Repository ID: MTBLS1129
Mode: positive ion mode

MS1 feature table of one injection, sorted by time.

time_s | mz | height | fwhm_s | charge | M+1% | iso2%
220 | 257.975 | 6.9e3 | 8 | - | - | -
220 | 218.151 | 4.8e3 | 39 | - | - | -
220 | 272.933 | 1.0e4 | 42 | - | - | -
220 | 257.979 | 7.0e3 | 7 | - | - | -
220 | 282.907 | 4.2e3 | 5 | - | - | -
221 | 532.515 | 7.8e3 | 3 | - | - | -
221 | 704.027 | 7.1e3 | 3 | 3 | 112 | -
221 | 884.881 | 2.8e3 | 3 | - | - | -
221 | 709.349 | 1.2e4 | 4 | 3 | 116 | -
221 | 718.682 | 9.5e3 | 3 | 3 | 105 | -
221 | 532.266 | 7.1e3 | 3 | 2 | 70 | -
221 | 737.400 | 3.4e3 | 3 | - | - | -
221 | 884.681 | 3.1e3 | 3 | - | - | -
222 | 118.122 | 6.6e3 | 3 | - | - | -
222 | 711.693 | 2.6e3 | 3 | - | - | -
222 | 245.917 | 2.7e3 | 8 | - | - | -
224 | 274.965 | 3.4e3 | 39 | - | - | -
224 | 659.343 | 5.7e3 | 4 | 2 | 69 | -
224 | 591.316 | 3.6e3 | 3 | 1 | 38 | -
225 | 678.316 | 3.2e3 | 4 | 2 | 80 | -
226 | 264.121 | 7.0e3 | 3 | - | - | -
226 | 326.084 | 4.0e3 | 3 | - | - | -
226 | 914.292 | 4.7e3 | 3 | - | - | -
226 | 762.074 | 4.2e3 | 4 | - | - | -
226 | 914.494 | 2.7e3 | 3 | - | - | -
226 | 147.035 | 2.5e3 | 60 | - | - | -
227 | 914.093 | 4.7e3 | 2 | - | - | -
227 | 761.915 | 4.1e3 | 3 | 2 | 47 | -
227 | 762.082 | 3.8e3 | 3 | - | - | -
227 | 913.888 | 3.5e3 | 3 | 1 | 34 | -
227 | 219.899 | 3.4e3 | 5 | - | - | -
227 | 236.999 | 3.1e3 | 2 | - | - | -
227 | 910.924 | 3.0e3 | 2 | 2 | 95 | -
227 | 762.242 | 2.5e3 | 3 | - | - | -
227 | 239.966 | 1.2e4 | 54 | - | - | -
228 | 385.146 | 9.6e3 | 3 | 1 | 18 | -
228 | 282.903 | 4.5e3 | 11 | - | - | -
229 | 167.548 | 3.2e3 | 111 | - | - | -
229 | 204.174 | 3.7e3 | 3 | - | - | -
230 | 657.823 | 3.2e3 | 2 | - | - | -
230 | 215.092 | 4.7e3 | 141 | - | - | -
230 | 315.176 | 4.5e3 | 3 | - | - | -
230 | 676.796 | 4.0e3 | 3 | 2 | 63 | -
230 | 301.076 | 3.0e3 | 46 | - | - | -
230 | 245.914 | 2.6e3 | 16 | - | - | -
230 | 257.979 | 6.4e3 | 2 | - | - | -
230 | 761.587 | 3.9e3 | 3 | - | - | -
230 | 398.765 | 3.4e3 | 2 | - | - | -
231 | 758.567 | 1.0e4 | 22 | - | - | -
231 | 389.252 | 2.9e3 | 4 | - | - | -
231 | 783.570 | 2.6e3 | 10 | - | - | -
231 | 780.548 | 3.1e3 | 20 | - | - | -
232 | 455.194 | 3.3e3 | 3 | - | - | -
232 | 205.098 | 3.0e3 | 3 | - | - | -
232 | 409.190 | 1.5e4 | 3 | 1 | 22 | -
232 | 335.221 | 1.3e4 | 3 | 1 | 22 | -
232 | 427.200 | 5.7e3 | 3 | 1 | 21 | -
232 | 375.213 | 4.1e3 | 3 | - | - | -
232 | 299.198 | 2.8e3 | 3 | - | - | -
232 | 784.580 | 6.6e3 | 20 | - | - | -
232 | 759.570 | 4.3e3 | 24 | - | - | -
232 | 225.609 | 3.0e3 | 2 | - | - | -
232 | 539.149 | 2.8e3 | 3 | - | - | -
233 | 971.248 | 5.1e3 | 3 | - | - | -
233 | 842.438 | 3.2e3 | 5 | 2 | 104 | -
233 | 970.995 | 4.6e3 | 3 | 2 | 80 | -
234 | 398.761 | 3.0e3 | 12 | 2 | 57 | -
235 | 257.979 | 6.5e3 | 7 | - | - | -
235 | 219.896 | 3.6e3 | 10 | - | - | -
235 | 760.581 | 1.3e4 | 24 | - | - | -
235 | 298.043 | 3.2e3 | 19 | - | - | -
235 | 144.982 | 2.9e3 | 6 | - | - | -
236 | 783.571 | 2.9e3 | 11 | - | - | -
236 | 428.314 | 2.7e3 | 2 | - | - | -
236 | 811.591 | 2.6e3 | 5 | 3 | 82 | -
236 | 399.769 | 4.0e3 | 26 | 2 | 47 | -
236 | 786.597 | 5.3e3 | 27 | - | - | -
237 | 782.564 | 6.7e3 | 22 | - | - | -
237 | 808.580 | 3.3e3 | 20 | - | - | -
237 | 785.585 | 2.9e3 | 15 | - | - | -
237 | 274.968 | 2.8e3 | 2 | - | - | -
237 | 249.915 | 2.5e3 | 5 | - | - | -
238 | 799.009 | 2.6e3 | 4 | - | - | -
238 | 238.178 | 3.4e3 | 3 | - | - | -
238 | 298.038 | 2.5e3 | 3 | - | - | -
239 | 219.899 | 3.8e3 | 3 | - | - | -
239 | 761.584 | 4.9e3 | 16 | - | - | -
240 | 239.966 | 1.1e4 | 24 | - | - | -
240 | 810.597 | 4.0e3 | 13 | - | - | -
240 | 260.925 | 2.9e3 | 52 | - | - | -
241 | 188.919 | 1.1e4 | 1 | - | - | -
241 | 280.100 | 1.1e4 | 2 | - | - | -
241 | 231.907 | 7.5e3 | 48 | - | - | -
241 | 229.143 | 3.9e3 | 3 | - | - | -
243 | 813.681 | 2.9e3 | 15 | - | - | -
245 | 847.116 | 2.8e3 | 2 | - | - | -
246 | 257.975 | 5.8e3 | 3 | - | - | -
247 | 788.616 | 3.2e3 | 12 | - | - | -
247 | 942.773 | 2.5e3 | 4 | - | - | -
248 | 296.118 | 4.9e3 | 3 | - | - | -
248 | 299.111 | 9.9e3 | 3 | - | - | -
248 | 810.596 | 3.4e3 | 9 | - | - | -
249 | 993.364 | 3.1e3 | 2 | - | - | -
249 | 988.648 | 6.6e3 | 4 | - | - | -
249 | 813.688 | 3.5e3 | 4 | - | - | -
249 | 282.907 | 3.9e3 | 5 | - | - | -
249 | 990.996 | 3.5e3 | 1 | - | - | -
249 | 933.836 | 3.1e3 | 5 | - | - | -
250 | 808.581 | 3.1e3 | 5 | - | - | -
250 | 989.009 | 3.0e3 | 3 | - | - | -
250 | 987.472 | 2.7e3 | 3 | - | - | -
250 | 375.234 | 3.5e3 | 2 | - | - | -
250 | 990.000 | 2.6e3 | 3 | - | - | -
251 | 393.227 | 2.5e3 | 3 | - | - | -
251 | 393.220 | 2.8e3 | 4 | - | - | -
252 | 213.146 | 4.2e3 | 3 | - | - | -
252 | 990.942 | 2.5e3 | 2 | - | - | -
253 | 219.899 | 3.5e3 | 7 | - | - | -
253 | 471.183 | 1.5e4 | 3 | 1 | 20 | -
253 | 261.110 | 7.1e3 | 3 | - | - | -
254 | 357.137 | 4.1e3 | 4 | - | - | -
254 | 236.999 | 3.3e3 | 36 | - | - | -
254 | 226.182 | 3.2e3 | 2 | - | - | -
254 | 266.174 | 3.0e3 | 3 | - | - | -
255 | 307.181 | 7.6e3 | 3 | - | - | -
255 | 315.136 | 2.8e3 | 3 | - | - | -
255 | 274.968 | 2.6e3 | 3 | - | - | -
256 | 314.134 | 6.0e3 | 3 | - | - | -
256 | 236.161 | 2.8e3 | 7 | - | - | -
256 | 356.073 | 2.8e3 | 3 | - | - | -
256 | 147.040 | 2.7e3 | 5 | - | - | -
256 | 356.078 | 3.0e3 | 2 | - | - | -
257 | 290.074 | 8.2e3 | 4 | - | - | -
257 | 272.933 | 8.9e3 | 10 | - | - | -
257 | 439.159 | 2.6e3 | 2 | - | - | -
258 | 202.216 | 6.2e3 | 3 | - | - | -
258 | 274.965 | 2.6e3 | 3 | - | - | -
260 | 760.587 | 4.2e3 | 4 | - | - | -
261 | 165.046 | 4.3e3 | 166 | - | - | -
261 | 219.896 | 3.8e3 | 4 | - | - | -
261 | 262.236 | 6.4e3 | 3 | - | - | -
261 | 199.189 | 6.1e3 | 126 | - | - | -
261 | 841.868 | 2.9e3 | 4 | - | - | -
262 | 274.968 | 2.5e3 | 4 | - | - | -
262 | 56.966 | 2.5e3 | 284 | - | - | -
263 | 239.969 | 1.1e4 | 3 | - | - | -
263 | 226.215 | 2.9e3 | 3 | - | - | -
264 | 163.074 | 4.4e3 | 3 | - | - | -
264 | 219.899 | 3.8e3 | 3 | - | - | -
264 | 245.138 | 9.3e3 | 3 | - | - | -
264 | 244.229 | 3.2e3 | 3 | - | - | -
264 | 226.218 | 3.2e3 | 2 | - | - | -
264 | 274.965 | 2.7e3 | 20 | - | - | -
264 | 282.903 | 4.1e3 | 12 | - | - | -
264 | 323.081 | 3.2e3 | 3 | - | - | -
266 | 210.187 | 3.7e3 | 3 | - | - | -
266 | 231.907 | 6.7e3 | 5 | - | - | -
267 | 330.196 | 3.1e3 | 3 | - | - | -
268 | 216.950 | 3.4e3 | 85 | - | - | -
268 | 187.055 | 2.9e3 | 61 | - | - | -
268 | 245.914 | 2.8e3 | 13 | - | - | -
268 | 229.139 | 2.5e3 | 3 | - | - | -
269 | 272.933 | 9.7e3 | 9 | - | - | -
270 | 192.137 | 3.3e3 | 4 | - | - | -
271 | 318.878 | 1.3e4 | 1 | - | - | -
271 | 231.910 | 8.6e3 | 3 | - | - | -
271 | 280.099 | 7.5e3 | 1 | - | - | -
271 | 100.113 | 4.6e3 | 2 | - | - | -
271 | 167.548 | 3.2e3 | 5 | - | - | -
271 | 169.977 | 2.6e3 | 15 | - | - | -
272 | 181.123 | 3.5e3 | 3 | - | - | -
272 | 236.999 | 3.0e3 | 8 | - | - | -
272 | 353.147 | 2.7e3 | 3 | - | - | -
273 | 168.025 | 2.6e3 | 3 | - | - | -
273 | 272.936 | 9.7e3 | 3 | - | - | -
274 | 557.218 | 4.0e3 | 3 | - | - | -
274 | 219.899 | 3.9e3 | 2 | - | - | -
275 | 274.968 | 2.5e3 | 5 | - | - | -
276 | 282.903 | 4.8e3 | 9 | - | - | -
276 | 287.173 | 1.2e4 | 3 | 1 | 15 | -
276 | 129.979 | 3.6e3 | 273 | - | - | -
276 | 265.193 | 4.5e3 | 3 | - | - | -
277 | 272.933 | 1.0e4 | 5 | - | - | -
277 | 245.917 | 2.6e3 | 10 | - | - | -
277 | 301.075 | 4.8e3 | 11 | 1 | 20 | -
277 | 367.136 | 9.8e3 | 3 | 1 | 17 | -
278 | 171.992 | 4.0e3 | 321 | - | - | -
278 | 316.247 | 3.2e3 | 3 | - | - | -
278 | 231.907 | 6.7e3 | 5 | - | - | -
278 | 257.975 | 5.5e3 | 3 | - | - | -
278 | 760.575 | 3.9e3 | 5 | - | - | -
279 | 218.151 | 4.6e3 | 44 | - | - | -
280 | 279.092 | 1.0e4 | 144 | 1 | 21 | -
281 | 362.191 | 5.2e3 | 3 | - | - | -
281 | 282.903 | 4.3e3 | 4 | - | - | -
281 | 274.968 | 2.5e3 | 3 | - | - | -
282 | 215.927 | 2.6e3 | 2 | - | - | -
282 | 271.188 | 9.9e3 | 3 | - | - | -
282 | 219.899 | 4.1e3 | 5 | - | - | -
283 | 274.965 | 2.6e3 | 25 | - | - | -
283 | 225.198 | 1.5e4 | 3 | - | - | -
283 | 344.212 | 4.8e3 | 3 | 1 | 35 | -
284 | 308.126 | 6.1e3 | 3 | - | - | -
284 | 282.903 | 4.4e3 | 3 | - | - | -
284 | 231.910 | 6.3e3 | 3 | - | - | -
284 | 282.907 | 4.3e3 | 3 | - | - | -
284 | 147.035 | 2.8e3 | 35 | - | - | -
285 | 167.549 | 3.6e3 | 141 | - | - | -
285 | 156.041 | 5.4e3 | 298 | - | - | -
285 | 603.534 | 3.0e3 | 35 | - | - | -
286 | 177.954 | 2.6e3 | 26 | - | - | -
286 | 257.979 | 5.8e3 | 38 | - | - | -
287 | 359.290 | 7.9e3 | 3 | 1 | 20 | -
287 | 260.166 | 6.8e3 | 4 | - | - | -
288 | 260.925 | 3.6e3 | 30 | - | - | -
288 | 231.907 | 6.5e3 | 10 | - | - | -
288 | 245.914 | 2.8e3 | 7 | - | - | -
288 | 215.921 | 2.6e3 | 2 | - | - | -
289 | 236.999 | 3.5e3 | 42 | - | - | -
289 | 282.907 | 4.4e3 | 5 | - | - | -
290 | 185.022 | 4.6e3 | 3 | - | - | -
290 | 353.155 | 2.6e3 | 3 | - | - | -
290 | 355.262 | 8.3e3 | 3 | 1 | 25 | -
290 | 373.273 | 2.9e3 | 3 | - | - | -
290 | 247.891 | 2.6e3 | 8 | - | - | -
291 | 272.936 | 1.0e4 | 15 | - | - | -
291 | 239.966 | 1.1e4 | 33 | - | - | -
291 | 231.910 | 6.0e3 | 3 | - | - | -
291 | 126.989 | 4.6e3 | 263 | - | - | -
292 | 309.131 | 5.1e3 | 3 | - | - | -
292 | 255.157 | 4.3e3 | 2 | - | - | -
292 | 365.279 | 3.2e3 | 3 | - | - | -
292 | 219.899 | 4.4e3 | 9 | - | - | -
292 | 185.116 | 4.0e3 | 2 | - | - | -
292 | 365.274 | 3.1e3 | 3 | - | - | -
294 | 350.139 | 3.3e3 | 3 | - | - | -
294 | 247.894 | 2.6e3 | 4 | - | - | -
294 | 231.907 | 6.4e3 | 4 | - | - | -
294 | 137.987 | 2.8e3 | 140 | - | - | -
294 | 171.139 | 3.2e3 | 3 | - | - | -
294 | 229.139 | 2.6e3 | 6 | - | - | -
295 | 208.943 | 5.0e3 | 155 | - | - | -
296 | 257.975 | 4.9e3 | 5 | - | - | -
296 | 217.161 | 2.5e3 | 3 | - | - | -
296 | 90.526 | 4.6e3 | 169 | - | - | -
297 | 272.933 | 9.7e3 | 5 | - | - | -
297 | 318.298 | 4.3e3 | 3 | 1 | 21 | -
297 | 219.896 | 4.0e3 | 3 | - | - | -
298 | 239.969 | 1.2e4 | 3 | - | - | -
298 | 90.507 | 4.4e3 | 3 | - | - | -
298 | 344.218 | 3.3e3 | 3 | - | - | -
298 | 169.977 | 2.6e3 | 91 | - | - | -
298 | 603.533 | 2.8e3 | 6 | - | - | -
299 | 288.291 | 8.3e3 | 7 | 1 | 17 | -
299 | 358.227 | 3.5e3 | 4 | - | - | -
299 | 149.022 | 2.9e3 | 2 | - | - | -
299 | 385.306 | 8.9e3 | 3 | 1 | 22 | -
299 | 245.077 | 5.0e3 | 4 | - | - | -
300 | 229.139 | 2.7e3 | 3 | - | - | -
300 | 282.903 | 4.5e3 | 15 | - | - | -
300 | 414.300 | 3.2e3 | 4 | - | - | -
301 | 318.880 | 1.2e4 | 1 | - | - | -
301 | 101.951 | 8.2e3 | 2 | - | - | -
301 | 231.910 | 7.5e3 | 3 | - | - | -
301 | 100.113 | 4.3e3 | 1 | - | - | -
301 | 158.961 | 9.2e3 | 159 | - | - | -
301 | 90.527 | 5.0e3 | 2 | - | - | -
302 | 260.925 | 3.8e3 | 57 | - | - | -
302 | 173.929 | 3.1e3 | 230 | - | - | -
302 | 272.257 | 7.5e3 | 3 | 1 | 16 | -
303 | 279.092 | 7.0e3 | 10 | - | - | -
303 | 260.238 | 2.9e3 | 3 | - | - | -
304 | 249.918 | 2.9e3 | 77 | - | - | -
305 | 257.979 | 5.2e3 | 6 | - | - | -
305 | 282.903 | 4.3e3 | 2 | - | - | -
305 | 229.139 | 2.6e3 | 6 | - | - | -
306 | 82.014 | 4.3e3 | 264 | - | - | -
306 | 261.110 | 3.4e3 | 6 | - | - | -
306 | 272.936 | 9.8e3 | 8 | - | - | -
306 | 443.233 | 7.0e3 | 3 | 1 | 30 | -
306 | 215.158 | 1.3e4 | 3 | - | - | -
306 | 535.206 | 4.0e3 | 3 | 1 | 26 | -
307 | 491.228 | 6.6e3 | 2 | 1 | 24 | 51
307 | 318.107 | 4.6e3 | 4 | 1 | 19 | 51
307 | 537.205 | 4.5e3 | 3 | 1 | 24 | -
307 | 219.899 | 4.4e3 | 66 | - | - | -
307 | 186.036 | 3.2e3 | 251 | - | - | -
307 | 176.972 | 3.3e3 | 155 | - | - | -
308 | 329.231 | 2.5e3 | 3 | - | - | -
309 | 231.910 | 6.3e3 | 5 | - | - | -
309 | 229.142 | 2.7e3 | 6 | - | - | -
309 | 254.246 | 2.6e3 | 3 | - | - | -
310 | 350.988 | 4.9e3 | 4 | - | - | -
310 | 218.151 | 4.6e3 | 72 | - | - | -
310 | 254.249 | 2.5e3 | 2 | - | - | -
310 | 348.993 | 4.9e3 | 5 | - | - | -
310 | 348.214 | 4.5e3 | 4 | 1 | 24 | -
310 | 251.000 | 2.9e3 | 5 | - | - | -
310 | 214.252 | 9.9e3 | 3 | 1 | 18 | -
310 | 348.989 | 5.0e3 | 3 | - | - | -
310 | 282.903 | 4.3e3 | 3 | - | - | -
310 | 327.008 | 3.1e3 | 4 | - | - | -
310 | 177.954 | 2.5e3 | 22 | - | - | -
311 | 329.006 | 2.8e3 | 5 | - | - | -
311 | 419.239 | 3.0e3 | 3 | 1 | 26 | -
312 | 301.076 | 3.3e3 | 34 | - | - | -
312 | 256.299 | 6.2e3 | 3 | 1 | 19 | -
312 | 147.035 | 2.9e3 | 32 | - | - | -
312 | 215.927 | 2.5e3 | 6 | - | - | -
314 | 239.966 | 1.2e4 | 23 | 1 | 17 | -
314 | 603.535 | 3.5e3 | 16 | - | - | -
314 | 261.110 | 3.2e3 | 20 | - | - | -
314 | 215.924 | 2.6e3 | 6 | - | - | -
314 | 274.965 | 2.5e3 | 1 | - | - | -
314 | 228.267 | 4.0e3 | 4 | - | - | -
314 | 344.280 | 9.4e3 | 3 | 1 | 19 | -
316 | 257.979 | 5.1e3 | 68 | - | - | -
316 | 282.903 | 4.5e3 | 10 | - | - | -
316 | 238.216 | 5.1e3 | 3 | 1 | 18 | -
317 | 229.142 | 2.7e3 | 5 | - | - | -
317 | 73.532 | 3.3e3 | 251 | - | - | -
319 | 369.351 | 5.4e3 | 20 | - | - | -
320 | 174.127 | 1.0e4 | 3 | 1 | 14 | -
320 | 280.263 | 5.6e3 | 3 | 1 | 23 | -
320 | 209.191 | 4.7e3 | 5 | - | - | -
321 | 213.139 | 2.7e3 | 3 | 2 | 37 | -
321 | 324.239 | 6.1e3 | 3 | 1 | 24 | -
321 | 242.282 | 2.6e3 | 5 | - | - | -
321 | 229.139 | 2.6e3 | 7 | - | - | -
322 | 279.096 | 7.2e3 | 3 | - | - | -
322 | 282.907 | 4.2e3 | 2 | - | - | -
322 | 168.026 | 3.5e3 | 24 | - | - | -
322 | 245.917 | 2.5e3 | 19 | - | - | -
322 | 453.173 | 6.2e3 | 4 | - | - | -
323 | 237.002 | 3.2e3 | 5 | - | - | -
323 | 184.003 | 1.2e4 | 298 | - | - | -
323 | 247.891 | 2.5e3 | 12 | - | - | -
324 | 282.907 | 4.5e3 | 6 | - | - | -
324 | 301.076 | 2.9e3 | 7 | - | - | -
325 | 415.211 | 6.1e3 | 3 | 1 | 26 | -
325 | 514.314 | 3.8e3 | 4 | 1 | 33 | -
326 | 362.174 | 5.3e3 | 3 | 1 | 27 | -
327 | 238.109 | 1.3e4 | 3 | 2 | 26 | -
327 | 325.138 | 5.8e3 | 3 | 1 | 19 | -
327 | 159.078 | 5.1e3 | 3 | - | - | -
327 | 307.128 | 5.0e3 | 3 | - | - | -
327 | 482.322 | 3.5e3 | 3 | 1 | 27 | -
327 | 521.213 | 3.2e3 | 3 | 1 | 33 | -
328 | 521.221 | 3.1e3 | 3 | 1 | 34 | -
328 | 301.133 | 3.0e3 | 2 | - | - | -
329 | 337.235 | 4.0e3 | 6 | 1 | 20 | -
330 | 293.209 | 1.0e4 | 6 | 1 | 19 | -
330 | 236.999 | 3.4e3 | 13 | - | - | -
330 | 435.317 | 2.8e3 | 4 | - | - | -
330 | 395.326 | 6.6e3 | 3 | 1 | 27 | -
330 | 370.295 | 6.3e3 | 4 | - | - | -
330 | 282.903 | 4.3e3 | 5 | - | - | -
330 | 226.148 | 3.9e3 | 4 | 2 | 37 | -
330 | 393.309 | 2.5e3 | 3 | - | - | -
330 | 457.231 | 8.3e3 | 3 | 1 | 25 | -
330 | 311.146 | 2.7e3 | 4 | - | - | -
331 | 231.910 | 7.2e3 | 21 | - | - | -
331 | 77.039 | 3.3e3 | 2 | - | - | -
331 | 229.143 | 3.2e3 | 4 | - | - | -
331 | 192.938 | 2.9e3 | 2 | - | - | -
331 | 240.968 | 2.7e3 | 8 | - | - | -
331 | 539.210 | 1.3e4 | 3 | 1 | 23 | 5
331 | 147.035 | 2.5e3 | 14 | - | - | -
332 | 272.936 | 9.4e3 | 5 | - | - | -
332 | 217.104 | 2.5e3 | 3 | - | - | -
332 | 531.266 | 3.5e3 | 3 | - | - | -
333 | 272.200 | 5.0e3 | 4 | - | - | -
333 | 301.076 | 3.2e3 | 8 | - | - | -
334 | 318.301 | 7.9e3 | 4 | 1 | 21 | -
334 | 790.555 | 3.3e3 | 73 | - | - | -
335 | 282.907 | 4.6e3 | 4 | - | - | -
335 | 370.353 | 2.7e3 | 2 | - | - | -
336 | 272.933 | 9.2e3 | 3 | - | - | -
336 | 231.907 | 5.6e3 | 3 | - | - | -
336 | 455.383 | 1.5e4 | 3 | 1 | 25 | 5
337 | 126.990 | 4.4e3 | 55 | - | - | -
337 | 175.133 | 5.9e3 | 4 | - | - | -
337 | 103.076 | 2.6e3 | 3 | - | - | -
337 | 382.317 | 1.0e4 | 4 | 1 | 20 | -
337 | 149.061 | 4.3e3 | 2 | - | - | -
337 | 375.214 | 3.1e3 | 4 | - | - | -
337 | 353.079 | 2.8e3 | 3 | - | - | -
338 | 468.309 | 9.2e3 | 3 | 1 | 22 | -
338 | 321.133 | 7.2e3 | 3 | 1 | 20 | -
338 | 321.129 | 7.1e3 | 4 | - | - | -
338 | 319.159 | 4.0e3 | 3 | 1 | 21 | -
339 | 303.193 | 2.8e3 | 3 | - | - | -
339 | 342.175 | 2.7e3 | 3 | 1 | 31 | -
339 | 396.311 | 5.4e3 | 3 | 1 | 23 | -
340 | 236.999 | 2.9e3 | 10 | - | - | -
341 | 350.255 | 6.2e3 | 5 | 1 | 27 | -
341 | 384.296 | 3.3e3 | 4 | 1 | 22 | -
341 | 389.252 | 2.9e3 | 3 | 1 | 22 | -
341 | 446.312 | 2.8e3 | 3 | - | - | -
341 | 229.142 | 2.5e3 | 2 | - | - | -
